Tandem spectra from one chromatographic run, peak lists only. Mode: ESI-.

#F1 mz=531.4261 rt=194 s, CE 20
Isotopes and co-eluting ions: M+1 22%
m/z	RA
134.0376	6.6
144.8896	13.9
160.0097	13.6
161.0222	26.8
161.0657	18.5
162.0625	6.6
175.0374	100.0
176.0308	60.9
196.1517	39.4
239.2909	8.9
317.1661	6.0
501.3810	7.3

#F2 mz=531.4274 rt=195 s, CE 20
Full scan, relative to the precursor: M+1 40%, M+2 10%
m/z	RA
133.0290	11.4
134.0389	78.1
134.8932	44.0
135.0338	15.0
135.0457	11.4
160.0167	52.8
175.0425	100.0
176.0354	28.5
176.0482	13.0
177.0220	54.4
248.2010	35.2
355.3213	45.1
388.2396	47.1
388.2711	13.0
415.2925	20.7
499.3338	19.7
499.3806	30.1
500.3461	51.3

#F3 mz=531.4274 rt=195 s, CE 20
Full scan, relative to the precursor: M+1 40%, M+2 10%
m/z	RA
132.0335	14.6
134.0401	6.1
160.0130	7.1
162.0286	13.6
162.0399	8.7
175.0338	100.0
193.0444	20.3
248.1049	7.6
357.3304	4.5
359.2188	6.4
401.2764	24.8
402.2623	5.2
411.3068	59.9
417.3788	7.6
429.2828	6.6
429.3085	8.3
433.3465	4.2
500.3618	7.6

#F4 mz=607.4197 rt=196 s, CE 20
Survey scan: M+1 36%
m/z	RA
187.0205	100.0

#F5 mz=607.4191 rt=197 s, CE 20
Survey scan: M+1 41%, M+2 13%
m/z	RA
202.2046	34.4
607.4165	100.0

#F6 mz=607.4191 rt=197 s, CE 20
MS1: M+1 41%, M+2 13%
m/z	RA
458.8133	100.0

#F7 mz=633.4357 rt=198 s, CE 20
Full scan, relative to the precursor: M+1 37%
m/z	RA
133.0290	4.4
134.0413	5.0
160.0169	4.4
161.0171	3.3
161.0307	5.5
175.0386	57.0
176.0436	16.4
177.0183	5.9
190.0937	5.7
193.1414	7.3
305.1613	4.3
383.3538	17.9
397.2666	4.8
416.2899	3.5
430.3146	4.5
457.3308	8.8
458.3827	6.4
473.3907	6.0
527.3823	6.2
528.3911	3.4
541.3964	53.9
542.3942	6.8
545.4025	6.0
559.3992	63.7
560.4104	18.0
587.3998	8.3
618.4139	4.8
633.4264	100.0

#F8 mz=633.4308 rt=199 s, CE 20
m/z	RA
133.0282	4.0
134.0417	7.9
148.0521	5.6
149.0631	4.8
160.0176	3.7
161.0205	31.8
175.0399	66.6
176.0839	4.5
176.8532	6.8
193.0407	3.9
313.1866	4.2
337.3493	4.0
369.2398	3.7
383.3514	9.2
425.3368	9.5
454.3430	4.2
457.3304	11.4
458.3953	13.5
459.3876	14.6
527.3704	20.3
541.3778	22.7
542.3993	18.7
545.3971	4.2
559.3917	100.0
560.4116	4.3
561.4197	21.9
587.3774	4.3
587.4425	5.9

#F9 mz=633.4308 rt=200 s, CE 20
m/z	RA
136.0408	3.6
143.8309	3.9
175.0383	100.0
176.0473	4.0
185.9381	3.7
193.0374	99.9
193.0723	4.0
193.1065	4.0
193.1489	3.9
193.1879	3.4
233.0837	17.2
236.1008	10.8
322.9759	5.0
373.3108	11.3
383.3474	30.6
401.2720	4.0
414.0350	4.9
473.4144	34.3
527.3673	7.6
528.3734	3.9
541.3930	17.0
542.3893	4.0
559.3971	56.3
559.6254	16.8
560.3889	7.8
560.4449	54.5
561.3977	12.1
562.4186	10.7

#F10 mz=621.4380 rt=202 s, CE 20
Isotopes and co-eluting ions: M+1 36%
m/z	RA
176.8393	100.0

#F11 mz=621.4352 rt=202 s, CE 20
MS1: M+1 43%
m/z	RA
322.9242	25.6
330.3162	59.0
459.1824	30.8
481.1403	60.2
563.4451	100.0
609.4434	61.5
611.4570	30.8
613.4012	38.5

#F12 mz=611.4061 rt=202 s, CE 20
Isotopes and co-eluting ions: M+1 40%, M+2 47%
m/z	RA
192.7844	100.0

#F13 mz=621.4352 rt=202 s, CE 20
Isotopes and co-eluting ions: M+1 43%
m/z	RA
230.8338	100.0

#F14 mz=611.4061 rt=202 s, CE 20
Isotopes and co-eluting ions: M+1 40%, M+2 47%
m/z	RA
457.3158	100.0

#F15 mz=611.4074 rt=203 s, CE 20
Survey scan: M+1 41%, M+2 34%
m/z	RA
115.0430	63.3
531.2740	100.0

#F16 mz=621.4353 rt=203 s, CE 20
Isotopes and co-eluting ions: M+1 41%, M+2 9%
m/z	RA
255.2207	100.0

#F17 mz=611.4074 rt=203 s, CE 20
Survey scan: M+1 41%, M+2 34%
m/z	RA
143.1219	41.4
149.0532	19.2
313.2435	100.0

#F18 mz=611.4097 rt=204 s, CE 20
m/z	RA
118.6000	65.5
183.9160	100.0
247.0399	75.9

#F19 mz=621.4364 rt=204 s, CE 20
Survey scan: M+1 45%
m/z	RA
201.1073	100.0

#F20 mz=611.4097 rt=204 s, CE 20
m/z	RA
171.1335	100.0
253.1029	48.8
414.0949	78.0

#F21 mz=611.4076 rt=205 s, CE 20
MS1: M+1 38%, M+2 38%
m/z	RA
158.9751	85.7
173.0846	100.0

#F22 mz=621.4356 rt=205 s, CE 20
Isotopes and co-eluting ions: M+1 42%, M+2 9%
m/z	RA
621.4274	100.0

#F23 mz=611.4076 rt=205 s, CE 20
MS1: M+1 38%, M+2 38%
m/z	RA
274.8872	100.0

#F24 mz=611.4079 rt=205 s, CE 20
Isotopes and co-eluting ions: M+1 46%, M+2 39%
m/z	RA
139.9789	41.1
165.8669	41.1
169.9922	35.7
181.9969	33.9
228.1576	100.0

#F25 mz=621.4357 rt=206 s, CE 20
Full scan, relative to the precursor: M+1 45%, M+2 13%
m/z	RA
544.8058	100.0

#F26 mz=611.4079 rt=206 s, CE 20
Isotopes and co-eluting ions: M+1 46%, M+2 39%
m/z	RA
172.1323	47.5
271.1698	100.0
436.3979	87.5

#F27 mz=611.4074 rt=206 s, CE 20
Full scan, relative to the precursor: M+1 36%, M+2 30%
m/z	RA
178.8422	55.6
525.2151	100.0
592.1378	75.0

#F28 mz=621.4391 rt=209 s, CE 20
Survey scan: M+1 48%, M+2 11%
m/z	RA
599.4346	100.0

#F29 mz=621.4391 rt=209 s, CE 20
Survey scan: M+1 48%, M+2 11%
m/z	RA
176.8488	100.0

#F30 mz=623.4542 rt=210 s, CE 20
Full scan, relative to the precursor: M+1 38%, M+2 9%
m/z	RA
251.7515	100.0

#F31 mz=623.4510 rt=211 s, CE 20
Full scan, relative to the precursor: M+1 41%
m/z	RA
547.1094	100.0

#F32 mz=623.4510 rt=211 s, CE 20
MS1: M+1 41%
m/z	RA
496.4308	100.0

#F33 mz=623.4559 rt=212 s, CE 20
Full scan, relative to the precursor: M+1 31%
m/z	RA
566.3128	100.0
590.4169	87.5

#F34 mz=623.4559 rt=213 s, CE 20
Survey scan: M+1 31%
m/z	RA
451.4521	92.7
494.3924	100.0

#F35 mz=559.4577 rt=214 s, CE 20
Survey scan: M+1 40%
m/z	RA
106.0481	13.6
133.0247	19.6
175.0393	100.0
175.0504	76.2
176.0355	18.9
193.0381	17.4
247.0992	13.6
340.3368	20.4
383.3627	46.0
460.3984	49.1
485.3478	33.2
499.3708	15.8
527.3698	16.6

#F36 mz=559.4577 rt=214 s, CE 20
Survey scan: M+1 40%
m/z	RA
134.0369	16.3
160.0135	30.7
161.0209	6.6
162.0023	3.7
171.0785	3.6
175.0354	100.0
176.0363	10.4
178.0356	7.1
233.0997	5.6
235.8513	2.2
260.9660	2.5
262.0952	3.3
291.1535	2.3
373.2403	9.5
383.3498	3.8
387.2690	5.3
415.2932	7.1
429.3147	5.1
430.2829	4.2
443.3421	7.4
457.3218	4.1
458.3230	5.8
459.3668	7.6
459.9466	3.2
460.3984	12.9
500.6939	3.9
527.3824	4.5
529.3918	3.0

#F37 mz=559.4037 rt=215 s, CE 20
m/z	RA
105.0349	2.2
105.9733	5.6
133.0226	2.6
134.0402	7.2
148.0542	2.3
160.0137	18.0
161.0224	5.9
164.0301	2.3
175.0387	44.4
176.0450	20.4
193.0452	4.9
204.1142	3.1
247.0953	5.3
289.1417	4.3
332.1867	2.3
359.2361	5.4
365.3463	2.4
383.3492	25.2
387.2694	2.5
388.2576	3.5
401.2988	2.2
457.3403	8.1
459.3829	3.5
472.3748	2.1
476.4230	2.4
527.3845	12.6
541.3824	3.1
559.4005	100.0

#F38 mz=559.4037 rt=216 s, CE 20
m/z	RA
133.0268	8.8
134.0331	24.5
149.0618	16.4
160.0092	4.2
161.0189	4.4
161.0592	4.6
175.0366	100.0
176.0405	11.5
177.0386	12.2
178.0351	13.6
193.0577	3.5
233.0902	11.3
261.1123	6.7
289.1551	5.8
290.2380	8.1
345.2230	11.6
359.2289	3.9
373.2515	4.4
384.3523	6.0
387.2525	6.0
399.3412	3.2
457.3414	4.6
458.3349	3.2
527.3709	9.2
527.3991	10.6
528.3771	3.5
539.4796	7.6
559.3976	75.8

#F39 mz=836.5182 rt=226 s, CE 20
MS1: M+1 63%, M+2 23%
m/z	RA
223.0082	13.8
240.9935	5.6
241.0097	11.3
256.2369	16.0
277.2073	4.9
278.2200	8.3
279.2306	30.1
279.3445	11.9
280.2400	100.0
280.2835	4.4
379.2797	62.1
380.2854	6.1
391.1977	5.1
430.0212	5.1
464.6902	5.1
471.4605	7.8
515.3087	12.1
834.5273	25.0
834.5899	4.9

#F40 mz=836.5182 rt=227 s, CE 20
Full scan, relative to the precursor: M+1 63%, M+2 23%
m/z	RA
194.9246	12.7
223.0058	13.4
241.0171	100.0
255.2267	47.8
277.2195	79.6
278.2172	68.8
279.2386	49.7
280.2301	53.5
281.2454	25.5
379.2965	38.2
380.2877	14.0
391.2108	12.7
553.2795	24.8
570.4571	12.7
575.2379	14.6
607.3269	12.1
834.5116	57.3

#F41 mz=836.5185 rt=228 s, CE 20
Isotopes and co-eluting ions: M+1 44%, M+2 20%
m/z	RA
255.2450	78.7
340.8568	100.0
392.2057	53.2
764.5145	51.1
834.5132	97.9

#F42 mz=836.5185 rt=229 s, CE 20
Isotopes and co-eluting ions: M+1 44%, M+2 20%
m/z	RA
168.9522	23.4
170.8876	23.4
244.8836	28.6
279.2361	42.8
393.3054	62.4
761.4049	42.8
767.5629	45.5
776.3776	100.0
797.4326	24.7
801.4406	74.0
818.4318	26.0

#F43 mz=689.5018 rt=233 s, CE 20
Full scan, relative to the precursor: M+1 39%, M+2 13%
m/z	RA
160.0171	4.5
161.0255	6.7
174.0272	8.4
175.0310	15.3
175.0421	21.3
176.0410	4.1
176.1148	29.6
176.1488	7.5
193.0520	17.7
457.3344	5.3
471.3506	5.3
485.3714	6.2
513.3700	8.2
529.4788	5.5
557.4578	6.3
583.4370	10.2
584.4365	8.8
597.4025	13.6
597.4424	41.4
598.4690	5.9
599.4791	3.4
600.4523	3.9
601.4209	6.2
601.4593	12.5
615.4670	60.9
616.4760	32.6
626.4522	3.4
689.5012	100.0

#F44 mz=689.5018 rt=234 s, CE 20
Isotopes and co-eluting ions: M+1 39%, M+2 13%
m/z	RA
161.0205	14.8
162.0273	7.4
175.0289	13.3
175.0428	73.5
176.0423	7.1
193.0447	13.9
289.1398	4.5
387.2753	23.2
388.2664	5.4
421.4086	7.2
439.4171	12.3
444.3259	3.7
529.4722	3.7
530.4755	3.9
541.4265	6.6
583.4321	17.7
584.4422	6.9
597.4606	50.8
598.4585	12.5
600.4632	3.3
601.4517	9.3
602.0751	4.8
603.4324	9.6
615.4656	80.4
616.4567	47.8
674.4516	4.0
675.4768	3.8
689.5035	100.0

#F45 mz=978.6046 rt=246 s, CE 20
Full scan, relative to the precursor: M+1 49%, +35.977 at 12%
m/z	RA
179.0471	20.9
234.0344	40.3
245.0919	30.6
280.2412	18.7
552.2013	14.2
657.2594	19.4
679.3786	17.2
978.6079	100.0

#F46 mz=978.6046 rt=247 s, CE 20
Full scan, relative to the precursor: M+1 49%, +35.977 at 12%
m/z	RA
279.2325	8.0
379.1090	9.2
398.1278	15.7
930.4814	10.0
931.5177	16.1
978.6111	100.0

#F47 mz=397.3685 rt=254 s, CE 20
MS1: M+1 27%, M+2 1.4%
m/z	RA
131.0333	8.4
155.0335	5.5
257.0511	6.5
349.3557	6.5
351.3325	34.1
351.3654	100.0
352.3618	17.2
397.3735	98.4

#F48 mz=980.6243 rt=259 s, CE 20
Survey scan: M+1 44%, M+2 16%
m/z	RA
274.1601	37.8
389.9205	26.1
503.4562	37.8
750.5491	43.1
848.5477	44.4
869.3160	23.5
980.6243	100.0

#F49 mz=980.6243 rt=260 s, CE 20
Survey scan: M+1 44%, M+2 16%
m/z	RA
642.2446	100.0

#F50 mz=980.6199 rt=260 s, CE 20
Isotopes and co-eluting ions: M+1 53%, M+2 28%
m/z	RA
801.4895	100.0

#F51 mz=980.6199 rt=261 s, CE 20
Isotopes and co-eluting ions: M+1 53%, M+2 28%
m/z	RA
185.0385	9.8
397.1303	29.9
398.1488	10.7
933.6735	69.6
980.6285	100.0

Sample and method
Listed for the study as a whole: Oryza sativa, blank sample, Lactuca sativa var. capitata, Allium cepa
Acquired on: Waters Xevo G2 Q-Tof
Sample: organism: Ananas comosus; tissue: vegetative shoot apex, leaf
Dataset: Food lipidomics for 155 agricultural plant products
